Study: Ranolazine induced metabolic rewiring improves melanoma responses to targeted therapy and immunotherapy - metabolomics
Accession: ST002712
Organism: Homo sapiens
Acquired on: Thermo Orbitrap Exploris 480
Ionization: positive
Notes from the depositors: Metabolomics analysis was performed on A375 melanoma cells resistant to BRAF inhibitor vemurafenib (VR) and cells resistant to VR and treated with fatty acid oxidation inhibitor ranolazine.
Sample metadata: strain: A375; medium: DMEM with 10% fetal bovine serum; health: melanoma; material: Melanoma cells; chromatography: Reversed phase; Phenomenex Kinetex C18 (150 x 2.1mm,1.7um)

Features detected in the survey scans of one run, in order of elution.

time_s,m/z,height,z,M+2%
278,119.029,7.0e4,-,-
279,99.512,9.9e5,-,-
280,227.409,1.3e5,-,-
280,113.029,9.6e4,-,-
280,74.531,4.9e4,-,-
280,99.014,7.1e5,-,-
280,171.101,8.4e4,-,-
280,201.112,4.9e4,-,-
280,99.512,1.0e6,-,-
281,96.553,7.3e4,-,-
281,90.507,3.6e5,-,-
281,171.101,6.7e4,-,-
281,119.029,6.2e4,-,-
282,90.507,4.5e5,-,-
282,116.524,5.9e4,-,-
282,251.201,4.9e4,-,-
282,99.512,9.9e5,-,-
282,173.081,4.9e4,-,-
282,159.102,4.8e4,-,-
282,90.028,5.0e4,-,-
283,171.102,6.5e4,-,-
283,99.512,9.5e5,-,-
283,285.242,5.6e4,-,-
284,227.410,1.1e5,-,-
284,84.028,5.1e4,-,-
285,111.522,7.3e4,-,-
285,71.029,5.8e4,-,-
285,243.159,5.0e4,-,-
285,267.196,4.9e4,-,-
286,171.102,1.1e5,-,-
286,155.993,6.5e4,-,-
286,239.128,4.9e4,-,-
287,113.029,9.3e4,-,-
287,88.023,5.4e4,-,-
287,99.014,6.5e5,-,-
287,173.080,5.5e4,-,-
288,171.102,8.2e4,-,-
288,156.110,4.9e4,-,-
288,226.975,5.3e4,-,-
288,97.534,5.1e4,-,-
288,99.512,1.0e6,-,-
289,173.079,4.9e4,-,-
290,152.070,5.5e4,-,-
290,105.016,5.1e4,-,-
290,99.512,9.8e5,-,-
291,171.102,8.6e4,-,-
294,111.521,5.9e4,-,-
294,227.410,9.1e4,-,-
294,111.522,5.7e4,-,-
294,217.191,5.5e4,-,-
295,159.965,5.9e4,-,-
296,99.512,1.0e6,-,-
297,171.102,8.3e4,-,-
297,113.029,6.8e4,-,-
297,96.961,5.0e4,-,-
298,88.023,6.6e4,-,-
298,155.993,5.2e4,-,-
298,227.410,9.7e4,-,-
299,99.512,9.9e5,-,-
